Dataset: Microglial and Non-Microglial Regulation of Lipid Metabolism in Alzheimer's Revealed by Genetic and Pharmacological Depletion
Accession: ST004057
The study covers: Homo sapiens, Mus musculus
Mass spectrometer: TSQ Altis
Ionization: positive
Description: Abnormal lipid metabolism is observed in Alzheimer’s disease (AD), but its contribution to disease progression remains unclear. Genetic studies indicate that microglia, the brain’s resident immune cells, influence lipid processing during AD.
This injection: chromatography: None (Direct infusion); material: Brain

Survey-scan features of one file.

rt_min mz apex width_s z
5.43 888.5 3.5e5 38 -
5.43 990.2 3.4e5 47 -
5.43 698.2 3.4e5 10 -
5.43 924.7 3.2e5 14 -
5.43 917.6 2.6e5 11 -
5.44 898.7 3.7e5 11 -
5.44 697.3 3.7e5 289 -
5.44 936.3 3.6e5 34 -
5.44 872.5 3.6e5 27 -
5.44 616.0 3.5e5 14 -
5.44 621.4 3.3e5 22 -
5.44 904.0 3.2e5 11 -
5.44 777.9 2.9e5 16 -
5.46 861.4 3.8e5 35 -
5.46 712.8 3.7e5 6 -
5.46 968.4 3.5e5 18 -
5.46 666.1 3.5e5 29 -
5.46 871.3 3.4e5 15 -
5.46 960.6 3.4e5 34 -
5.46 869.9 3.4e5 18 -
5.46 993.6 3.1e5 26 -
5.46 937.0 2.7e5 21 -
5.47 704.3 3.7e5 47 -
5.47 857.1 3.6e5 30 -
5.47 672.9 3.5e5 17 -
5.47 623.6 3.5e5 22 -
5.47 907.3 3.3e5 19 -
5.47 985.1 3.0e5 6 -
5.48 830.2 3.8e5 18 -
5.48 866.9 3.7e5 10 -
5.48 956.5 3.6e5 293 -
5.48 985.5 3.1e5 38 -
5.48 931.3 3.0e5 26 -
5.48 699.0 2.8e5 11 -
5.48 690.6 2.8e5 14 -
5.50 988.4 3.5e5 282 -
5.50 948.2 3.4e5 37 1
5.50 829.1 3.3e5 7 -
5.50 753.0 3.3e5 23 -
5.50 663.2 3.2e5 5 -
5.50 676.0 3.0e5 20 -
5.50 684.3 2.9e5 25 -
5.50 917.0 2.9e5 15 -
5.51 950.0 3.8e5 7 -
5.51 666.8 3.6e5 26 -
5.51 618.8 3.6e5 18 -
5.51 962.5 3.6e5 20 -
5.51 659.3 3.3e5 34 -
5.51 633.3 3.2e5 7 -
5.51 944.3 2.9e5 9 -
5.51 704.8 2.9e5 10 -
5.51 709.7 2.8e5 8 -
5.51 651.9 2.7e5 6 -
5.52 894.2 3.7e5 10 -
5.52 644.0 3.6e5 42 -
5.52 732.3 3.5e5 36 -
5.52 984.1 3.4e5 14 -
5.52 940.1 3.3e5 18 -
5.52 668.0 3.2e5 34 -
5.52 666.4 3.0e5 13 -
5.54 771.7 3.8e5 5 -
5.54 938.4 3.8e5 20 -
5.54 932.7 3.5e5 14 -
5.54 660.3 3.3e5 10 -
5.54 657.7 3.2e5 22 -
5.54 642.9 3.2e5 7 -
5.54 979.9 3.0e5 17 -
5.55 947.4 3.8e5 290 -
5.55 614.7 3.8e5 6 -
5.55 755.7 3.7e5 9 -
5.55 903.4 3.6e5 307 -
5.55 999.4 3.3e5 29 -
5.55 929.0 3.0e5 11 -
5.55 718.7 3.0e5 6 -
5.56 749.1 3.2e5 15 -
5.56 947.6 3.1e5 9 -
5.56 711.1 3.0e5 6 -
5.56 915.3 2.8e5 7 -
5.56 614.0 2.7e5 6 -
5.56 726.0 2.2e5 8 -
5.58 943.7 3.8e5 43 -
5.58 822.9 3.8e5 6 -
5.58 812.9 3.7e5 8 -
5.58 603.5 3.7e5 15 -
5.58 882.1 3.3e5 8 -
5.58 760.9 3.2e5 22 -
5.58 969.3 2.9e5 34 1
5.58 906.1 2.6e5 6 -
5.59 727.0 3.6e5 10 -
5.59 747.7 3.5e5 14 -
5.59 823.8 3.5e5 5 -
5.59 706.1 3.2e5 15 -
5.59 839.1 3.2e5 21 -
5.59 745.9 2.9e5 6 -
5.60 690.2 3.8e5 12 -
5.60 770.1 3.8e5 19 -
5.60 896.1 3.4e5 6 -
5.60 658.8 2.7e5 4 -
5.60 951.8 1.8e5 10 -
5.62 912.9 3.6e5 26 -
5.62 660.6 3.5e5 15 -
5.62 971.8 3.2e5 16 -
5.62 884.1 3.2e5 18 -
5.62 635.6 3.0e5 19 -
5.62 956.0 2.9e5 10 -
5.63 884.6 3.6e5 34 -
5.63 918.2 3.6e5 282 -
5.63 665.2 3.4e5 290 -
5.63 720.5 3.2e5 34 -
5.63 942.8 3.2e5 15 -
5.63 887.6 3.1e5 24 -
5.63 964.7 3.1e5 14 -
5.63 728.3 2.9e5 10 -
5.64 734.9 3.2e5 5 -
5.64 710.4 3.2e5 23 -
5.64 618.5 3.1e5 6 -
5.66 606.0 3.4e5 25 -
5.66 609.7 3.3e5 6 -
5.66 887.3 3.3e5 6 -
5.66 902.3 3.1e5 16 -
5.66 703.0 3.0e5 11 -
5.67 655.3 3.5e5 23 -
5.67 997.6 3.4e5 18 -
5.67 869.7 3.2e5 9 -
5.68 752.0 3.0e5 8 -
5.68 710.0 3.0e5 7 -
5.68 703.8 2.4e5 12 -
5.70 858.1 3.7e5 6 -
5.70 989.8 3.5e5 7 -
5.70 857.1 3.3e5 6 -
5.70 935.4 3.2e5 298 -
5.70 897.9 3.2e5 26 -
5.70 661.7 3.1e5 27 -
5.70 984.6 3.1e5 28 -
5.71 864.7 3.8e5 14 -
5.71 714.6 3.7e5 4 -
5.71 988.0 3.4e5 20 -
5.71 991.5 2.9e5 18 -
5.71 674.0 2.6e5 9 -
5.71 713.8 2.4e5 16 -
5.71 873.9 1.8e5 6 -
5.72 908.0 3.8e5 21 -
5.72 666.9 3.4e5 4 -
5.72 640.0 3.3e5 20 -
5.72 661.1 3.0e5 20 -
5.72 715.1 2.8e5 21 -
5.72 759.8 2.8e5 6 -
5.72 933.0 2.7e5 14 -
5.74 665.5 3.5e5 38 -
5.74 753.7 3.5e5 11 -
5.74 705.2 3.2e5 29 -
5.74 967.2 2.6e5 11 -
5.75 990.7 3.8e5 18 -
5.75 824.8 3.7e5 13 -
5.75 658.4 3.4e5 41 -
5.75 994.7 2.7e5 9 -
5.76 929.3 3.7e5 10 -
5.76 944.7 3.5e5 47 -
5.76 771.1 3.0e5 16 -
5.76 720.9 3.0e5 11 -
5.76 896.8 3.0e5 8 -
5.76 992.9 2.9e5 22 -
5.78 888.1 3.7e5 7 -
5.78 626.6 3.7e5 17 -
5.78 667.4 3.5e5 39 -
5.78 868.8 3.4e5 33 -
5.78 862.1 3.4e5 26 -
5.78 982.1 3.3e5 18 -
5.78 940.9 2.8e5 10 -
5.78 663.9 2.6e5 7 -
5.79 843.7 3.2e5 8 -
5.79 970.5 3.1e5 11 -
5.80 662.3 3.2e5 20 -
5.80 895.9 2.7e5 10 -
5.80 977.2 2.7e5 5 -
5.80 686.0 2.4e5 9 -
5.82 644.3 3.8e5 14 -
5.82 696.9 3.5e5 5 -
5.82 748.1 3.2e5 25 -
5.83 664.5 3.8e5 16 -
5.83 633.8 3.5e5 15 -
5.83 958.8 3.2e5 11 -
5.83 891.9 2.6e5 7 -
5.83 717.9 2.3e5 6 -
5.85 625.7 3.6e5 10 -
5.85 917.1 3.6e5 14 -
5.85 874.1 3.4e5 9 -
5.85 831.0 3.4e5 10 -
5.85 962.2 3.3e5 22 -
5.85 873.3 3.2e5 19 -
5.85 668.9 3.2e5 6 -
5.85 815.2 3.2e5 9 -
5.85 955.3 2.9e5 11 -
5.86 635.5 3.7e5 17 -
5.87 932.2 3.8e5 36 -
5.87 648.5 3.7e5 30 -
5.87 895.3 3.6e5 23 -
5.87 906.9 3.6e5 11 -
5.87 951.5 3.4e5 39 -
5.87 931.6 3.3e5 15 -
